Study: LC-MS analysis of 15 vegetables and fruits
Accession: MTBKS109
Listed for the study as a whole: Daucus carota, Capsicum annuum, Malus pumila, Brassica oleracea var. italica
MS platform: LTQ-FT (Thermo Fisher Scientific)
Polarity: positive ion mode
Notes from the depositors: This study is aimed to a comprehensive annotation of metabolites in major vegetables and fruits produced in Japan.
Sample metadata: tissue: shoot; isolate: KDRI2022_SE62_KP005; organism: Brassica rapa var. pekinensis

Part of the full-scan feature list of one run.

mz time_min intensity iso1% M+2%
425.952 9.58 1.5e5 36 -
424.955 9.58 1.4e5 - -
539.933 9.58 8.2e4 - -
327.984 9.58 7.1e4 - -
538.937 9.58 6.4e4 - -
243.997 9.64 1.4e5 - -
218.983 9.64 1.1e5 - -
537.935 9.64 8.1e4 - -
554.914 9.64 7.0e4 - -
265.015 9.69 9.7e5 28 29
192.061 9.69 3.5e5 - -
197.040 9.69 1.6e5 - -
964.824 9.69 1.4e5 - -
962.239 9.69 1.1e5 - -
677.019 9.73 2.6e5 - -
423.954 9.73 2.1e5 - -
439.931 9.73 2.0e5 46 42
243.000 9.73 1.4e5 - -
394.973 9.73 1.3e5 - -
669.885 9.73 8.4e4 - -
615.792 9.73 8.3e4 - -
241.999 9.77 4.5e5 - -
750.202 9.77 1.8e5 - -
612.643 9.77 1.6e5 - -
747.086 9.77 1.5e5 - -
610.565 9.77 1.1e5 - -
371.957 9.77 9.8e4 - -
553.908 9.77 9.7e4 - -
467.926 9.77 9.3e4 - -
670.708 9.77 7.4e4 - -
555.907 9.77 7.3e4 - -
562.071 9.77 6.6e4 - -
847.068 9.77 6.6e4 - -
353.945 9.77 6.4e4 - -
280.993 9.82 7.3e5 16 15
257.977 9.82 4.5e5 14 18
614.738 9.82 2.2e5 - -
673.219 9.82 2.2e5 - -
675.748 9.82 2.1e5 - -
208.039 9.82 2.0e5 - -
213.018 9.82 1.9e5 - -
151.035 9.82 1.6e5 - -
169.046 9.82 1.5e5 - -
967.416 9.82 9.9e4 - -
483.902 9.82 8.7e4 - -
146.030 9.82 7.5e4 - -
190.002 9.82 7.3e4 - -
369.924 9.82 7.2e4 - -
268.014 9.82 6.8e4 - -
234.961 9.87 1.3e5 - -
296.970 9.87 1.3e5 - -
674.480 9.87 1.2e5 - -
167.013 9.87 9.1e4 - -
185.023 9.87 8.6e4 - -
410.950 9.87 7.0e4 - -
147.112 10.42 8.4e4 5 -
642.831 10.70 1.5e5 - -
626.857 10.70 1.1e5 - -
390.947 10.70 1.1e5 - -
558.870 10.70 9.6e4 - -
474.909 10.70 8.3e4 - -
306.985 10.70 6.6e4 - -
542.896 10.70 6.6e4 - -
726.791 10.70 6.2e4 - -
778.641 10.77 2.1e5 - -
380.765 10.91 3.6e5 - -
296.803 10.91 3.5e5 - -
464.726 10.91 3.0e5 - -
548.688 10.91 2.5e5 - -
632.649 10.91 2.3e5 - -
212.842 10.91 1.8e5 - -
616.674 10.91 1.6e5 - -
634.647 10.91 1.6e5 - -
382.762 10.91 1.6e5 - -
610.719 11.12 4.2e5 14 56
780.641 11.12 2.3e5 - -
864.601 11.12 2.2e5 - -
528.755 11.12 1.8e5 - -
946.561 11.12 1.6e5 - -
948.560 11.12 1.4e5 - -
846.627 11.12 1.0e5 - -
866.594 11.12 9.3e4 - -
661.683 11.12 8.3e4 - -
748.641 11.12 8.3e4 - -
795.612 11.12 6.8e4 - -
374.808 11.18 1.0e6 4 32
458.770 11.18 9.7e5 5 42
542.731 11.18 9.6e5 9 54
626.693 11.18 7.3e5 16 61
710.654 11.18 5.1e5 26 80
526.757 11.18 4.4e5 - -
694.680 11.18 4.2e5 17 61
794.620 11.18 4.0e5 - -
442.796 11.18 3.9e5 - -
778.644 11.18 3.3e5 - -
796.616 11.18 3.2e5 - -
878.580 11.18 3.1e5 - -
358.834 11.18 3.1e5 - -
862.604 11.18 3.0e5 - -
274.873 11.18 3.0e5 - -
880.576 11.18 2.5e5 - -
444.794 11.18 1.5e5 - -
546.728 11.18 1.4e5 - -
962.531 11.18 1.4e5 - -
630.689 11.18 1.1e5 - -
360.832 11.18 8.3e4 - -
462.766 11.18 8.0e4 - -
698.676 11.18 6.9e4 - -
190.912 11.18 6.4e4 - -
871.584 11.18 6.3e4 - -
202.030 11.25 9.3e4 - -
798.611 11.25 9.0e4 - -
882.574 11.25 8.6e4 - -
782.630 11.25 6.4e4 - -
884.543 11.31 2.2e5 - -
886.537 11.31 2.0e5 - -
718.618 11.31 2.0e5 - -
968.499 11.31 1.6e5 - -
970.498 11.31 1.3e5 - -
1052.464 11.31 1.1e5 - -
966.529 11.31 7.1e4 - -
290.847 11.39 1.6e6 3 30
206.886 11.39 6.6e5 - -
956.515 11.39 8.4e4 - -
784.587 11.44 2.3e5 - -
962.238 11.51 8.9e4 - -
399.144 11.65 3.7e5 - -
395.058 11.65 3.0e5 - -
185.032 11.77 2.4e5 - -
750.202 11.77 2.2e5 - -
843.092 11.77 1.9e5 - -
964.821 11.77 1.4e5 - -
967.421 11.77 1.3e5 - -
674.480 11.77 1.2e5 - -
615.790 11.77 1.1e5 - -
610.564 11.77 1.1e5 - -
222.029 11.77 7.9e4 - -
562.949 11.77 7.5e4 - -
839.153 11.77 7.5e4 - -
670.696 11.77 7.4e4 - -
677.020 11.82 2.9e5 - -
330.142 11.82 2.6e5 - -
673.218 11.82 2.6e5 - -
675.750 11.82 2.4e5 - -
184.073 11.82 2.1e5 - -
748.637 11.82 1.5e5 - -
367.139 11.82 1.4e5 - -
1124.108 11.82 7.9e4 - -
846.072 11.82 6.4e4 - -
293.145 11.87 5.1e6 11 1
147.076 11.87 9.1e5 - -
585.282 11.87 4.7e5 16 -
877.750 11.87 2.3e5 - -
612.642 11.87 1.5e5 - -
747.086 11.87 1.4e5 - -
439.214 11.87 8.9e4 - -
171.076 11.87 6.7e4 - -
926.111 11.91 1.6e5 - -
670.707 11.91 6.4e4 - -
489.191 11.98 1.9e5 - -
298.106 12.03 1.1e6 - -
296.065 12.03 1.7e5 - -
258.109 12.09 1.7e6 9 -
303.067 12.09 1.7e6 - -
271.095 12.09 7.5e4 - -
152.037 12.14 3.7e5 - -
494.152 12.20 4.5e5 19 -
270.118 12.20 4.4e5 - -
309.128 12.20 1.8e5 - -
299.090 12.26 1.9e5 - -
568.189 12.26 1.5e5 - -
564.212 12.34 5.4e5 - -
148.060 12.34 2.1e5 - -
455.114 12.34 1.4e5 - -
328.122 12.34 1.1e5 - -
417.160 12.34 7.5e4 - -
490.175 12.40 2.6e6 19 5
652.228 12.40 8.8e5 27 -
462.180 12.40 8.5e4 - -
446.186 12.46 7.4e5 - -
634.218 12.46 2.8e5 28 -
432.170 12.46 2.8e5 17 -
472.165 12.46 2.2e5 - -
284.133 12.46 1.5e5 - -
608.237 12.46 1.4e5 - -
656.205 12.46 1.0e5 - -
649.217 12.51 2.1e6 27 7
487.165 12.51 5.8e5 19 -
342.139 12.51 5.3e5 - -
414.159 12.51 3.0e5 - -
307.102 12.51 2.2e5 - -
428.175 12.51 1.8e5 - -
522.201 12.51 1.6e5 - -
505.173 12.51 1.6e5 - -
384.149 12.51 1.5e5 - -
614.738 12.51 1.1e5 - -
594.224 12.51 1.0e5 - -
469.154 12.51 9.0e4 - -
264.107 12.51 6.2e4 - -
325.112 12.55 1.6e7 14 3
